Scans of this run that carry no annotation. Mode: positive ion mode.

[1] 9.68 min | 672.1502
mz 668.458, ab 100; mz 668.790, ab 31; mz 668.124, ab 25; mz 117.090, ab 18; mz 669.131, ab 13; mz 101.095, ab 12; mz 669.458, ab 11; mz 175.132, ab 11; mz 115.075, ab 10; mz 157.125, ab 8.

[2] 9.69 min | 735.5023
mz 735.498, ab 100; mz 731.827, ab 52; mz 731.500, ab 27; mz 732.166, ab 24; mz 731.175, ab 13; mz 732.505, ab 12; mz 733.485, ab 11; mz 733.534, ab 10; mz 117.090, ab 10; mz 716.482, ab 9.

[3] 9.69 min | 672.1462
mz 668.456, ab 100; mz 668.126, ab 52; mz 668.788, ab 49; mz 669.128, ab 17; mz 137.108, ab 14; mz 244.166, ab 13; mz 667.782, ab 13; mz 99.079, ab 13; mz 668.971, ab 13; mz 117.089, ab 11.

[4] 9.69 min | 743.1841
mz 687.473, ab 100; mz 686.800, ab 96; mz 740.499, ab 94; mz 687.129, ab 71; mz 740.821, ab 56; mz 741.163, ab 45; mz 740.164, ab 42; mz 687.798, ab 32; mz 108.083, ab 30; mz 739.509, ab 30.

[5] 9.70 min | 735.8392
mz 735.835, ab 100; mz 716.150, ab 9; mz 732.176, ab 9; mz 117.092, ab 8; mz 732.510, ab 8; mz 157.120, ab 7; mz 175.134, ab 7; mz 137.107, ab 7; mz 734.187, ab 6; mz 731.825, ab 5.

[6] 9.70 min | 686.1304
mz 686.129, ab 100; mz 682.466, ab 27; mz 682.800, ab 24; mz 99.080, ab 18; mz 215.150, ab 17; mz 117.090, ab 16; mz 683.124, ab 13; mz 137.106, ab 13; mz 108.085, ab 12; mz 175.131, ab 12.

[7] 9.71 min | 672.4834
mz 668.787, ab 100; mz 99.078, ab 59; mz 108.084, ab 57; mz 670.941, ab 47; mz 215.148, ab 40; mz 224.176, ab 35; mz 389.251, ab 32; mz 175.132, ab 30; mz 115.077, ab 30; mz 101.096, ab 27.

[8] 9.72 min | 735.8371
mz 735.833, ab 100; mz 732.165, ab 9; mz 175.133, ab 9; mz 732.507, ab 7; mz 731.829, ab 5; mz 687.136, ab 5; mz 733.017, ab 5; mz 734.184, ab 5; mz 206.140, ab 5; mz 733.836, ab 4.

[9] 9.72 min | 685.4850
mz 682.459, ab 100; mz 682.128, ab 93; mz 108.086, ab 54; mz 682.790, ab 53; mz 117.092, ab 51; mz 99.079, ab 40; mz 447.294, ab 38; mz 683.132, ab 35; mz 267.176, ab 34; mz 233.173, ab 33.

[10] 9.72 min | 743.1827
mz 686.802, ab 100; mz 687.134, ab 69; mz 740.504, ab 62; mz 687.466, ab 50; mz 117.090, ab 50; mz 688.144, ab 38; mz 740.831, ab 35; mz 741.522, ab 34; mz 739.518, ab 25; mz 740.152, ab 25.

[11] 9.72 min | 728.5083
mz 725.486, ab 100; mz 725.822, ab 68; mz 726.156, ab 42; mz 726.482, ab 33; mz 725.548, ab 28; mz 395.764, ab 21; mz 726.565, ab 19; mz 305.874, ab 19; mz 99.077, ab 19; mz 725.152, ab 19.

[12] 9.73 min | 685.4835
mz 682.463, ab 100; mz 679.461, ab 58; mz 682.127, ab 54; mz 682.797, ab 51; mz 175.133, ab 45; mz 447.293, ab 40; mz 685.483, ab 38; mz 157.124, ab 36; mz 621.421, ab 35; mz 117.090, ab 34.
